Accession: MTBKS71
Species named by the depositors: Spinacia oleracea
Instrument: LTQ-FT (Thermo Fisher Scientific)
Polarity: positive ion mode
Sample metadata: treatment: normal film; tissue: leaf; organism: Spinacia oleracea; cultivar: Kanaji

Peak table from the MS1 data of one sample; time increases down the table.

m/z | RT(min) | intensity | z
667.247 | 21.90 | 8.9e3 | -
394.901 | 21.94 | 1.4e4 | -
368.574 | 21.94 | 1.1e4 | -
937.378 | 21.94 | 9.2e3 | -
503.192 | 21.97 | 1.4e4 | -
1234.219 | 22.00 | 2.4e4 | 3
614.292 | 22.00 | 2.1e4 | -
921.424 | 22.00 | 1.4e4 | -
502.605 | 22.00 | 1.4e4 | -
463.081 | 22.00 | 1.2e4 | -
460.720 | 22.00 | 1.1e4 | -
269.806 | 22.00 | 9.3e3 | -
1235.120 | 22.00 | 8.8e3 | -
1028.764 | 22.00 | 8.2e3 | 3
469.175 | 22.03 | 2.1e4 | -
469.354 | 22.03 | 1.0e4 | -
610.213 | 22.03 | 9.5e3 | -
855.332 | 22.06 | 1.0e4 | -
612.210 | 22.06 | 9.9e3 | -
308.001 | 22.06 | 9.9e3 | -
350.118 | 22.10 | 2.2e4 | -
1201.387 | 22.10 | 1.1e4 | -
541.281 | 22.10 | 1.0e4 | -
1287.330 | 22.10 | 9.5e3 | -
691.020 | 22.10 | 9.3e3 | -
1382.053 | 22.13 | 1.4e4 | -
637.214 | 22.17 | 1.6e4 | -
249.206 | 22.17 | 1.1e4 | -
381.036 | 22.17 | 7.8e3 | -
268.118 | 22.21 | 1.4e4 | -
394.890 | 22.24 | 1.2e4 | -
460.702 | 22.24 | 1.2e4 | -
457.208 | 22.24 | 1.1e4 | -
475.218 | 22.24 | 9.1e3 | -
308.001 | 22.24 | 7.0e3 | -
614.262 | 22.28 | 1.8e4 | -
1382.025 | 22.28 | 1.2e4 | -
771.273 | 22.28 | 1.0e4 | -
919.253 | 22.31 | 2.1e4 | 1
966.292 | 22.31 | 2.1e4 | 1
691.034 | 22.31 | 1.9e4 | -
552.837 | 22.31 | 1.6e4 | -
817.220 | 22.31 | 1.4e4 | -
1105.640 | 22.31 | 1.2e4 | -
502.576 | 22.31 | 1.0e4 | -
839.337 | 22.34 | 2.8e4 | -
650.239 | 22.34 | 1.2e4 | -
497.312 | 22.34 | 9.2e3 | -
266.233 | 22.34 | 7.4e3 | -
614.293 | 22.38 | 1.5e4 | -
691.080 | 22.38 | 1.5e4 | -
789.795 | 22.38 | 1.1e4 | -
381.036 | 22.38 | 9.7e3 | -
460.725 | 22.38 | 9.1e3 | -
425.284 | 22.38 | 8.6e3 | -
308.001 | 22.41 | 1.0e4 | -
1069.342 | 22.44 | 9.2e3 | -
425.093 | 22.48 | 8.7e3 | -
326.430 | 22.52 | 2.8e4 | -
847.232 | 22.52 | 2.6e4 | 1
326.434 | 22.52 | 2.2e4 | -
489.647 | 22.52 | 2.2e4 | 2
691.026 | 22.52 | 1.6e4 | -
326.424 | 22.52 | 1.5e4 | -
789.740 | 22.52 | 1.4e4 | -
1001.258 | 22.52 | 8.8e3 | -
517.100 | 22.52 | 7.2e3 | -
637.273 | 22.52 | 6.8e3 | -
502.585 | 22.55 | 1.6e4 | -
425.265 | 22.55 | 1.5e4 | -
368.568 | 22.55 | 1.1e4 | -
345.531 | 22.55 | 6.8e3 | -
551.855 | 22.59 | 8.3e3 | -
378.030 | 22.59 | 6.8e3 | -
451.164 | 22.62 | 2.5e4 | -
827.409 | 22.62 | 1.4e4 | -
691.010 | 22.62 | 9.4e3 | -
611.235 | 22.62 | 9.1e3 | -
309.998 | 22.62 | 8.3e3 | -
857.348 | 22.62 | 7.5e3 | -
420.674 | 22.65 | 1.7e4 | -
691.038 | 22.65 | 1.6e4 | -
614.238 | 22.65 | 1.3e4 | -
541.282 | 22.65 | 1.0e4 | -
695.365 | 22.68 | 1.1e4 | -
609.365 | 22.68 | 8.3e3 | -
932.322 | 22.68 | 8.1e3 | -
1122.537 | 22.68 | 7.4e3 | 1
429.176 | 22.71 | 2.1e4 | -
1149.537 | 22.71 | 1.9e4 | -
552.816 | 22.71 | 1.2e4 | -
502.562 | 22.71 | 9.9e3 | -
394.872 | 22.71 | 9.0e3 | -
812.420 | 22.71 | 8.4e3 | -
1215.403 | 22.74 | 2.6e4 | 1
394.894 | 22.74 | 1.6e4 | -
641.173 | 22.74 | 1.6e4 | -
425.269 | 22.74 | 1.3e4 | -
841.388 | 22.74 | 1.0e4 | 1
935.957 | 22.74 | 9.8e3 | 2
860.362 | 22.74 | 7.6e3 | -
236.184 | 22.77 | 1.8e4 | -
460.707 | 22.77 | 1.4e4 | -
921.396 | 22.77 | 1.0e4 | -
401.601 | 22.77 | 7.9e3 | -
490.229 | 22.80 | 1.8e4 | -
502.591 | 22.80 | 1.1e4 | -
1123.682 | 22.83 | 1.7e4 | 1
308.001 | 22.83 | 8.9e3 | -
709.273 | 22.86 | 2.1e4 | -
965.259 | 22.86 | 1.1e4 | -
1139.657 | 22.86 | 1.1e4 | -
1047.523 | 22.86 | 7.9e3 | -
614.248 | 22.93 | 1.2e4 | -
789.742 | 22.93 | 1.0e4 | -
855.367 | 22.93 | 1.0e4 | -
425.251 | 22.93 | 7.5e3 | -
650.267 | 22.96 | 2.5e4 | -
789.758 | 22.96 | 1.6e4 | -
552.827 | 22.96 | 9.3e3 | -
1140.660 | 22.96 | 7.6e3 | -
552.836 | 22.99 | 1.6e4 | -
1311.589 | 22.99 | 1.6e4 | 1
1105.643 | 22.99 | 1.1e4 | -
460.701 | 22.99 | 1.0e4 | -
308.001 | 22.99 | 9.7e3 | -
469.354 | 22.99 | 9.5e3 | -
368.563 | 22.99 | 9.1e3 | -
619.203 | 22.99 | 8.3e3 | -
540.948 | 23.02 | 2.7e4 | -
416.606 | 23.02 | 1.2e4 | -
541.282 | 23.02 | 1.1e4 | -
701.397 | 23.02 | 1.1e4 | -
448.219 | 23.02 | 9.6e3 | -
610.213 | 23.02 | 7.2e3 | -
649.235 | 23.05 | 1.6e4 | 1
350.117 | 23.08 | 1.9e4 | -
551.353 | 23.08 | 9.8e3 | -
810.889 | 23.08 | 9.2e3 | -
309.998 | 23.08 | 8.7e3 | -
473.203 | 23.11 | 1.5e4 | -
1251.570 | 23.11 | 1.3e4 | 1
1413.624 | 23.11 | 1.3e4 | 1
855.332 | 23.11 | 1.2e4 | -
282.098 | 23.11 | 1.2e4 | -
609.267 | 23.11 | 1.2e4 | -
308.001 | 23.11 | 9.4e3 | -
818.414 | 23.11 | 8.9e3 | -
460.696 | 23.11 | 8.6e3 | -
502.573 | 23.11 | 8.4e3 | -
541.614 | 23.11 | 6.8e3 | -
709.273 | 23.14 | 1.5e4 | 1
898.249 | 23.14 | 7.2e3 | -
666.262 | 23.18 | 1.0e4 | -
480.281 | 23.18 | 9.5e3 | -
559.182 | 23.24 | 1.2e4 | -
691.082 | 23.28 | 2.5e4 | -
1299.582 | 23.28 | 2.5e4 | 1
614.301 | 23.28 | 2.3e4 | -
973.467 | 23.28 | 2.0e4 | 1
552.870 | 23.28 | 1.9e4 | -
640.786 | 23.28 | 1.6e4 | 2
552.878 | 23.28 | 1.5e4 | -
921.433 | 23.28 | 1.5e4 | -
460.724 | 23.28 | 1.4e4 | -
502.610 | 23.28 | 1.3e4 | -
425.284 | 23.28 | 1.3e4 | -
368.587 | 23.28 | 1.1e4 | -
1167.543 | 23.32 | 2.2e4 | 1
1003.478 | 23.32 | 2.1e4 | 1
677.355 | 23.32 | 1.7e4 | 1
949.264 | 23.32 | 1.7e4 | -
665.391 | 23.32 | 1.1e4 | -
249.206 | 23.32 | 9.8e3 | -
950.339 | 23.32 | 9.6e3 | -
1075.435 | 23.32 | 9.1e3 | -
987.481 | 23.36 | 2.5e4 | 1
1166.563 | 23.36 | 2.4e4 | -
484.186 | 23.36 | 1.4e4 | -
552.861 | 23.36 | 1.4e4 | -
1149.474 | 23.36 | 1.2e4 | -
1043.495 | 23.36 | 1.2e4 | 2
1105.687 | 23.36 | 1.1e4 | -
502.602 | 23.36 | 1.0e4 | -
425.279 | 23.36 | 9.5e3 | -
381.036 | 23.36 | 8.3e3 | -
368.573 | 23.36 | 7.9e3 | -
622.214 | 23.39 | 2.2e4 | 1
780.293 | 23.39 | 1.2e4 | -
626.246 | 23.43 | 2.1e4 | -
691.056 | 23.43 | 2.0e4 | -
614.274 | 23.43 | 2.0e4 | -
382.030 | 23.43 | 7.0e3 | -
853.314 | 23.43 | 6.9e3 | -
350.117 | 23.46 | 2.1e4 | -
927.354 | 23.49 | 1.9e4 | -
690.226 | 23.49 | 1.2e4 | -
460.707 | 23.49 | 1.1e4 | -
541.282 | 23.49 | 1.1e4 | -
839.339 | 23.49 | 1.1e4 | -
